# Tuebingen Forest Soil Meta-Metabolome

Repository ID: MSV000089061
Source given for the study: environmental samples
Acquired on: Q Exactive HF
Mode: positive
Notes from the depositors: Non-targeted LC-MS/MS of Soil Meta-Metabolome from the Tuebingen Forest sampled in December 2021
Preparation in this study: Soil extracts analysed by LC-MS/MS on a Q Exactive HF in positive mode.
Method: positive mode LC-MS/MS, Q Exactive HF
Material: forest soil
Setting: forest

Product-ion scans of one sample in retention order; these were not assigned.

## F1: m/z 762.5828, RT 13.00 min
over 50%: m/z 694.5951 695.5992
20 to 50%: m/z 74.0970
5 to 20%: m/z 90.9770 120.9877 136.0615 367.2083 420.2708 696.6014
up to 5%: m/z 57.0705 146.0183 226.9509

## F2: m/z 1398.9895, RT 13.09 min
over 50%: m/z 439.2029 495.2657 551.3284 607.3907
20 to 50%: m/z 383.1407 496.2690 608.3947 663.4534
5 to 20%: m/z 100.1124 327.0780 384.1443 440.2059 552.3322 664.4564

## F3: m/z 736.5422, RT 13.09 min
over 50%: m/z 74.0970
5 to 20%: m/z 57.0706 75.1003 496.2688

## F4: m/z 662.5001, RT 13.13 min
over 50%: m/z 136.0617
20 to 50%: m/z 495.2655
5 to 20%: m/z 57.0706 137.0663 327.0778 383.1402 439.2028 496.2689 551.3283

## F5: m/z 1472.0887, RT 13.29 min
over 50%: m/z 134.0965 535.4833 536.4868
20 to 50%: m/z 923.7368
5 to 20%: m/z 135.1000 144.1017 226.9519 258.1485 388.2603 537.4902 648.5663 649.5697 922.7405 924.7395

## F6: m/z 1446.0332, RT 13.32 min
over 50%: m/z 1446.0334
20 to 50%: m/z 1402.0088
5 to 20%: m/z 584.3412 755.6389 1072.8174 1403.0085 1404.0132
up to 5%: m/z 216.8914 226.9514 756.6422 856.6830 1073.8065 1228.8907 1272.9330

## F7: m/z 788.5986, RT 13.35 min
over 50%: m/z 720.6107 721.6134
5 to 20%: m/z 57.0706 74.0969 90.9767 120.9871 226.9502 338.2636 418.2518 722.6109
up to 5%: m/z 80.0658 182.1528 303.3219

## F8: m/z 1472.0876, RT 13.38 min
over 50%: m/z 134.0964 535.4831
20 to 50%: m/z 536.4866 549.4984 550.5023
5 to 20%: m/z 135.1000 144.1019 162.0912 258.1487 388.2584 648.5640 922.7344 923.7361
up to 5%: m/z 551.5052

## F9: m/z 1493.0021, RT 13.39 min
over 50%: m/z 1493.0042
5 to 20%: m/z 656.5699 769.6540 1029.8062 1030.8093 1116.8392 1117.8424 1321.9111 1322.9154
up to 5%: m/z 165.8836 165.9950 718.3408 1462.9930 1463.9913

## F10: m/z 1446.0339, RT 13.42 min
over 50%: m/z 1446.0332
20 to 50%: m/z 1402.0099
5 to 20%: m/z 584.3412 755.6382 756.6404 1072.8126 1073.8171 1228.9008 1403.0120 1404.0123
up to 5%: m/z 226.9513 641.3637 856.6870 1229.9010

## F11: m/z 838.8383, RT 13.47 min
over 50%: m/z 226.9513
20 to 50%: m/z 74.0970 90.9771 158.9641
5 to 20%: m/z 362.9261 430.9130
up to 5%: m/z 294.9392

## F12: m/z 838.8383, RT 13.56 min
over 50%: m/z 158.9640 226.9513
20 to 50%: m/z 90.9771
5 to 20%: m/z 294.9389 362.9260 430.9134
up to 5%: m/z 227.9548

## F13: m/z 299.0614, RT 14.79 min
over 50%: m/z 285.0285 299.0607
5 to 20%: m/z 60.0462 73.0474 88.1110 91.0577 133.1013 159.1167 187.1114 227.0403 268.0003 268.9966 283.0297

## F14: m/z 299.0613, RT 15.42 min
over 50%: m/z 285.0295 299.0613
20 to 50%: m/z 73.0471 268.9966
5 to 20%: m/z 91.0578 93.0539 107.0855 133.1007 187.0756 187.1112 227.0414 283.0509 285.7507 286.0292

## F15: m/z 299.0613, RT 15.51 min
over 50%: m/z 285.0295 299.0609
20 to 50%: m/z 73.0472 187.1107 221.1468 268.9959 286.0279
5 to 20%: m/z 86.9636 91.0579 95.0853 143.0855 167.0078

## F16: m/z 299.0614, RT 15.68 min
over 50%: m/z 217.8110 285.0307 299.0622
20 to 50%: m/z 73.0475 91.0577 187.1123 268.9966
5 to 20%: m/z 62.0413 104.9271 131.0861 229.2568 253.1927
